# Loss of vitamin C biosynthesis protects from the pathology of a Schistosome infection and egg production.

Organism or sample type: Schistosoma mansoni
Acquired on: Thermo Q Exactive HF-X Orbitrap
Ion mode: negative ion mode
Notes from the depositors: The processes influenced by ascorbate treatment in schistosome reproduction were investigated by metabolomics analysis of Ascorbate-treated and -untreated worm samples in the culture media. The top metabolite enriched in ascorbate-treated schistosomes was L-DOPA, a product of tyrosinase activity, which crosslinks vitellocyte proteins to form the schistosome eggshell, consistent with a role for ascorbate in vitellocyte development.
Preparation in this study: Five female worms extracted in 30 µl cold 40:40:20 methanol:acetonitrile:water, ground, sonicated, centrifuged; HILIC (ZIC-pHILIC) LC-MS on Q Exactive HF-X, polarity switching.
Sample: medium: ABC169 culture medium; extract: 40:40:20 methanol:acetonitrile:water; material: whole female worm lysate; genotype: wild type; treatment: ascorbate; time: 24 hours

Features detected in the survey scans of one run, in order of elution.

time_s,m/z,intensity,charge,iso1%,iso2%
728,203.057,2.3e5,-,-,-
728,145.100,2.2e5,-,-,-
728,132.923,1.1e5,-,-,-
729,194.956,1.9e5,-,-,-
729,116.952,1.6e5,-,-,-
729,243.075,1.1e5,-,-,-
729,245.024,1.0e5,-,-,-
729,116.925,1.0e5,-,-,-
730,192.911,1.1e6,-,-,-
730,136.892,9.9e5,-,-,-
730,146.102,5.5e5,-,-,-
730,115.921,4.0e5,-,-,-
730,135.895,3.8e5,-,-,-
730,99.926,2.4e5,-,-,-
730,176.895,1.5e5,-,-,-
730,316.890,1.3e5,-,-,-
730,319.064,1.1e5,-,-,-
730,137.892,1.0e5,-,-,-
731,350.861,1.7e5,-,-,-
731,132.900,1.6e5,-,-,-
731,216.854,1.4e5,-,-,-
731,270.889,1.3e5,-,-,-
731,225.407,1.2e5,-,-,-
732,227.101,5.6e5,1,11,-
732,155.004,2.3e5,-,-,-
732,145.066,1.3e5,-,-,-
733,145.101,1.3e5,-,-,-
734,272.883,2.6e6,-,-,-
734,221.025,2.3e6,-,-,-
734,117.929,1.3e6,1,7,-
734,114.934,6.3e5,-,-,-
734,273.883,4.7e5,-,-,-
734,264.945,3.3e5,-,-,-
734,196.905,2.7e5,1,16,-
734,274.880,2.0e5,-,-,-
736,165.059,2.7e5,-,-,-
736,194.957,2.1e5,-,-,-
737,158.082,9.5e4,-,-,-
737,123.056,9.3e4,-,-,-
738,106.041,1.6e5,-,-,-
739,88.040,2.1e6,-,-,-
739,73.029,3.2e5,-,-,-
739,165.067,1.1e5,-,-,-
739,225.409,9.8e4,-,-,-
740,165.058,1.8e5,-,-,-
741,285.271,1.3e5,-,-,-
741,194.856,1.3e5,-,-,-
741,145.101,1.1e5,-,-,-
741,83.025,9.3e4,-,-,-
742,134.895,1.2e6,-,-,-
742,131.071,1.0e5,-,-,-
742,255.310,9.8e4,-,-,-
744,101.061,2.1e6,-,-,-
744,237.092,1.5e5,-,-,-
745,221.067,1.3e5,-,-,-
746,120.035,1.9e5,-,-,-
746,255.159,9.0e4,-,-,-
747,88.040,2.3e6,-,-,-
747,127.015,2.2e5,-,-,-
747,119.059,1.6e5,-,-,-
747,101.062,1.2e5,-,-,-
747,126.031,1.1e5,-,-,-
747,141.019,9.4e4,-,-,-
748,114.056,1.5e6,-,-,-
748,111.020,2.2e5,-,-,-
748,112.937,1.3e5,-,-,-
748,341.192,1.3e5,-,-,-
751,101.024,1.2e6,-,-,-
752,164.981,2.2e5,-,-,-
752,156.078,1.5e5,-,-,-
752,94.030,1.2e5,-,-,-
753,131.083,1.5e6,-,-,-
753,94.994,1.6e5,-,-,-
754,165.015,1.7e5,-,-,-
754,271.082,1.4e5,-,-,-
754,119.011,1.4e5,-,-,-
754,178.060,1.4e5,-,-,-
754,277.090,9.5e4,-,-,-
755,101.061,1.9e6,-,-,-
755,255.108,7.7e5,1,10,-
755,129.056,4.4e5,-,-,-
755,369.198,3.2e5,1,17,-
755,231.063,1.9e5,-,-,-
755,293.064,1.0e5,-,-,-
756,174.101,1.1e5,-,-,-
756,235.954,1.1e5,-,-,-
757,172.958,1.4e6,-,-,-
757,94.994,1.9e5,-,-,-
757,485.026,1.0e5,-,-,-
759,174.108,4.2e5,-,-,-
759,195.086,1.4e5,-,-,-
759,132.086,9.3e4,-,-,-
760,194.909,1.5e5,-,-,-
761,114.056,1.4e6,-,-,-
761,141.019,1.1e5,-,-,-
762,95.025,1.5e5,-,-,-
762,181.054,9.6e4,-,-,-
763,94.993,2.5e5,-,-,-
764,221.025,2.5e6,-,-,-
767,101.024,1.2e6,-,-,-
767,164.980,3.3e5,-,-,-
768,153.031,1.1e5,-,-,-
769,94.981,1.8e6,-,-,-
770,119.032,9.8e4,-,-,-
771,101.061,2.0e6,-,-,-
771,114.056,1.7e6,-,-,-
771,119.011,1.7e5,-,-,-
774,112.999,2.8e5,-,-,-
776,165.058,2.4e5,-,-,-
777,159.066,1.1e5,-,-,-
778,88.040,2.2e6,-,-,-
778,101.061,1.9e6,-,-,-
778,255.225,9.3e4,-,-,-
779,128.036,2.6e6,-,-,-
779,101.024,1.4e6,-,-,-
779,134.047,1.2e6,-,-,-
779,122.025,2.3e5,-,-,-
779,255.310,1.1e5,-,-,-
779,137.036,9.3e4,-,-,-
781,74.025,4.4e5,-,-,-
782,94.993,1.9e5,-,-,-
783,88.040,2.1e6,-,-,-
783,106.041,2.2e5,-,-,-
783,165.015,2.2e5,-,-,-
783,180.067,1.7e5,-,-,-
784,141.019,9.8e4,-,-,-
785,114.056,1.5e6,-,-,-
785,145.062,2.8e5,-,-,-
785,83.025,1.6e5,-,-,-
785,117.056,1.2e5,-,-,-
785,147.030,9.8e4,-,-,-
786,239.077,2.3e6,-,-,-
789,165.059,3.1e5,1,13,-
789,237.092,1.3e5,-,-,-
789,88.042,1.1e5,-,-,-
790,101.061,1.7e6,-,-,-
790,181.010,2.3e5,-,-,-
791,94.993,3.1e5,-,-,-
791,165.058,3.1e5,1,13,-
791,173.958,1.8e5,-,-,-
792,179.056,2.5e6,-,-,-
792,172.958,1.6e6,-,-,-
792,156.991,1.6e6,-,-,-
792,137.004,1.5e6,-,-,-
792,135.971,7.5e5,-,-,-
793,94.981,2.5e6,-,-,-
793,165.015,2.6e5,-,-,-
793,121.005,1.1e5,-,-,-
794,165.024,2.2e5,-,-,-
796,116.929,2.7e6,-,-,-
796,310.915,1.8e5,-,-,-
796,119.037,1.8e5,-,-,-
796,194.910,1.3e5,-,-,-
797,165.058,3.3e5,-,-,-
797,121.054,1.1e5,-,-,-
799,232.979,2.5e5,-,-,-
800,165.022,2.2e5,-,-,-
801,165.058,3.2e5,-,-,-
804,101.061,1.7e6,-,-,-
805,165.016,2.1e5,-,-,-
805,155.005,1.4e5,-,-,-
805,174.955,1.3e5,-,-,-
806,94.981,2.2e6,-,-,-
806,339.200,9.6e4,-,-,-
807,88.040,1.7e6,1,3,-
807,95.980,1.1e5,-,-,-
808,266.090,1.0e5,-,-,-
809,172.958,1.6e6,-,-,-
809,232.925,1.9e5,-,-,-
811,166.054,6.0e5,-,-,-
811,116.972,1.8e5,-,-,-
812,156.991,1.7e6,-,-,-
812,101.024,1.1e6,-,-,-
812,170.997,1.2e5,-,-,-
814,119.011,1.7e5,-,-,-
815,101.061,1.8e6,-,-,-
815,94.993,3.1e5,-,-,-
815,137.036,1.1e5,-,-,-
815,196.905,9.3e4,-,-,-
816,325.185,1.8e5,-,-,-
819,165.058,2.9e5,-,-,-
819,255.237,2.0e5,-,-,-
820,121.031,6.5e5,1,6,-
822,156.991,1.7e6,-,-,-
822,101.024,1.1e6,-,-,-
823,99.006,8.1e5,-,-,-
823,165.059,3.9e5,-,-,-
823,165.023,2.9e5,-,-,-
823,165.015,2.3e5,-,-,-
823,93.035,1.6e5,-,-,-
826,121.031,6.9e5,-,-,-
827,164.979,3.1e5,-,-,-
827,196.903,1.3e5,-,-,-
828,101.061,1.7e6,-,-,-
828,137.004,1.6e6,1,3,-
828,172.958,1.6e6,-,-,-
828,238.892,6.4e5,-,-,-
828,135.945,5.9e5,-,-,-
828,292.959,3.1e5,-,-,-
828,223.029,9.9e4,-,-,-
